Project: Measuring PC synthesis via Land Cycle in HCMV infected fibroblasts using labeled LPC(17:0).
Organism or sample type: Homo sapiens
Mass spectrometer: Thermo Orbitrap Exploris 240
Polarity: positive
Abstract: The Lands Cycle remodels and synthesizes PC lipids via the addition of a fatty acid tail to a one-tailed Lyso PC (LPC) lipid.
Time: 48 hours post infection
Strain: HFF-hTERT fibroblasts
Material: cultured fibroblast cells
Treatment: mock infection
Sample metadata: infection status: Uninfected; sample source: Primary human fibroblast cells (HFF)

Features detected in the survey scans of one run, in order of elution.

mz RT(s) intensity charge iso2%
793.6756 546 5.5e4 - -
658.6110 547 5.9e5 1 21
708.6293 547 7.3e4 1 -
607.5670 547 9.3e4 1 -
647.5583 547 6.0e4 - -
642.6029 548 7.3e4 - -
720.6870 548 6.2e4 - -
870.6947 548 5.1e5 1 -
551.5399 548 4.2e5 1 -
313.2738 548 1.1e5 - -
537.5354 548 5.3e4 - -
644.6341 549 6.5e5 1 14
591.5325 549 4.7e5 1 -
569.5506 549 4.0e5 1 -
763.7666 549 3.1e5 1 16
670.6709 549 3.0e5 1 -
666.6034 549 2.0e5 - -
852.6832 549 1.5e5 1 -
812.6529 549 1.1e5 1 -
678.6039 549 1.1e5 1 -
606.6186 549 9.1e4 1 -
789.7614 549 9.0e4 - -
628.5874 550 4.8e5 1 11
684.6308 550 3.7e5 1 -
896.7102 550 1.9e5 - -
750.6975 550 1.3e5 1 -
671.5607 550 1.2e5 1 -
762.6970 550 6.9e4 1 -
683.5588 550 6.7e4 - -
879.7028 550 6.2e4 - -
712.6818 550 4.1e5 1 -
327.2894 550 7.2e4 - -
633.5431 551 4.0e5 1 11
667.6064 551 1.1e5 - -
593.5508 552 4.2e5 1 11
649.5924 552 1.4e5 1 -
768.7245 552 6.2e4 - -
689.5847 552 6.2e4 1 -
631.5661 552 5.5e4 - -
714.6855 552 5.2e4 - -
676.6605 553 1.3e5 1 -
631.6140 553 1.1e5 1 -
832.7349 553 1.1e5 - -
878.6992 555 1.2e5 - -
897.7136 555 1.1e5 - -
620.6342 555 9.3e4 1 -
659.5588 555 6.2e4 - -
822.6753 555 5.6e4 - -
864.7300 555 5.4e4 - -
660.6289 555 2.2e5 1 -
739.7653 555 2.0e5 1 -
830.6637 555 1.8e5 1 22
852.6459 555 8.4e4 1 -
659.4074 555 8.2e4 - -
765.7611 555 5.7e4 - -
859.6980 555 5.2e4 - -
654.6029 556 9.1e4 1 -
738.6976 556 6.0e4 1 -
857.7459 556 5.1e4 - -
863.7260 557 6.6e4 - -
856.6786 558 8.2e4 - -
646.6500 558 7.6e4 1 -
686.6425 559 2.3e5 1 -
765.7815 559 1.7e5 1 19
858.6942 559 1.0e5 - -
795.7728 559 8.4e4 - -
763.7475 559 8.0e4 - -
688.6010 559 7.5e4 1 -
791.7776 559 7.4e4 1 -
690.6569 559 5.3e4 - -
777.7607 560 4.0e5 1 24
737.7498 560 3.8e5 1 -
676.6407 560 2.3e5 1 -
614.6230 560 1.2e5 1 -
694.6820 560 9.9e4 1 -
709.7188 560 9.5e4 1 -
740.6149 560 8.5e4 - -
723.7338 560 7.0e4 - -
1323.2691 560 7.0e4 - -
776.7658 560 1.1e5 - -
766.5358 560 6.3e4 - -
679.4309 561 3.4e5 1 -
780.5515 561 3.1e5 1 -
884.7103 561 1.9e5 - -
803.7783 562 6.4e4 1 -
517.4467 562 5.3e4 - -
658.6496 563 5.8e5 1 13
605.5481 563 3.2e5 1 -
583.5662 563 2.8e5 1 -
565.5542 563 2.7e5 1 -
777.7828 563 2.7e5 1 -
684.6864 563 2.3e5 1 -
691.5276 563 1.1e5 - -
692.6185 563 7.3e4 - -
693.6223 563 5.4e4 - -
763.7657 563 5.4e4 - -
712.6453 564 5.6e5 1 -
481.4250 564 3.5e5 1 -
743.5415 564 7.4e4 - -
327.2895 564 7.4e4 - -
653.5714 564 5.6e4 - -
509.4561 565 4.1e5 1 -
686.6103 565 2.8e5 1 -
885.7132 565 1.4e5 - -
697.6091 565 1.4e5 - -
889.7409 565 8.3e4 1 -
467.2622 565 7.6e4 - -
625.5765 565 7.4e5 1 9
770.7043 565 6.9e5 1 10
669.6137 565 6.4e5 - -
784.7197 565 3.2e5 1 -
1300.1229 565 3.0e5 1 -
783.5337 565 2.8e5 1 -
1037.8359 565 2.6e5 1 -
691.5652 565 2.4e5 1 -
769.7083 565 2.3e5 - -
724.6807 565 2.2e5 1 -
777.5159 565 2.1e5 1 -
656.6181 565 2.0e5 1 -
709.5286 565 1.9e5 1 -
732.5329 565 1.7e5 - -
830.6980 565 1.7e5 - -
728.6621 565 1.5e5 - -
1316.1359 565 1.3e5 - -
851.5202 565 1.1e5 - -
845.5033 565 1.1e5 - -
812.7516 565 9.8e4 - -
1047.7841 565 8.7e4 - -
704.6912 565 8.1e4 - -
447.3468 565 7.9e4 - -
783.7251 565 7.7e4 - -
910.7243 565 7.3e4 - -
1005.7361 565 7.1e4 - -
225.1962 565 6.4e4 - -
277.1798 565 5.9e4 - -
531.4609 565 5.8e4 - -
512.2637 565 5.4e4 - -
685.6163 566 1.8e5 - -
713.5481 566 1.2e5 - -
1032.8804 566 1.1e5 - -
814.7136 566 9.5e4 - -
1216.0273 566 9.1e4 - -
773.5039 566 8.2e4 - -
749.5874 566 8.1e4 - -
431.2425 566 7.3e4 - -
1187.9961 566 6.9e4 - -
681.4840 566 6.9e4 - -
602.4469 566 6.8e4 - -
514.3948 566 6.2e4 - -
285.0096 566 5.4e4 - -
285.2788 566 5.3e4 - -
705.5167 567 3.5e5 1 26
855.7032 567 9.5e4 - -
804.6842 567 9.4e4 - -
1023.7479 567 9.3e4 - -
922.7252 567 7.4e4 - -
701.2535 567 5.4e4 - -
772.2744 567 5.3e4 - -
846.2923 568 3.8e5 1 59
831.7022 568 1.1e5 1 -
880.7146 568 6.0e4 - -
665.4609 568 5.4e4 - -
656.5827 569 4.6e5 1 8
753.7804 569 4.1e5 1 -
634.6493 569 3.6e5 1 -
872.7099 569 1.8e5 1 -
696.6860 569 1.4e5 1 -
779.7762 569 1.2e5 - -
854.6987 569 1.0e5 - -
516.3320 569 6.4e4 - -
881.7185 569 6.1e4 - -
752.7132 569 5.4e4 1 -
674.6429 569 3.4e5 1 -
739.7652 569 5.2e4 - -
648.5256 572 6.0e4 - -
678.6763 572 2.8e5 1 12
696.6142 572 7.1e4 - -
700.6582 572 6.9e4 - -
779.7977 572 6.4e4 - -
664.6606 573 3.5e5 1 10
686.6421 573 1.7e5 1 -
980.2780 574 5.3e5 1 82
646.6499 574 2.3e5 1 -
765.7814 574 1.3e5 1 18
780.7081 574 5.3e4 - -
899.7294 574 1.2e5 - -
694.6350 575 7.2e4 - -
690.6766 575 6.5e4 1 -
682.5982 577 5.7e4 1 -
768.7081 577 2.5e5 1 16
898.7260 577 2.0e5 - -
703.5851 578 3.8e5 1 14
537.4877 578 5.8e4 1 -
740.7129 580 9.9e4 1 -
856.7153 580 9.3e4 1 -
656.6180 580 6.5e4 - -
699.5944 581 5.7e4 1 -
666.6759 582 3.2e5 1 13
688.6583 582 7.7e4 1 -
767.7966 582 6.7e4 1 -
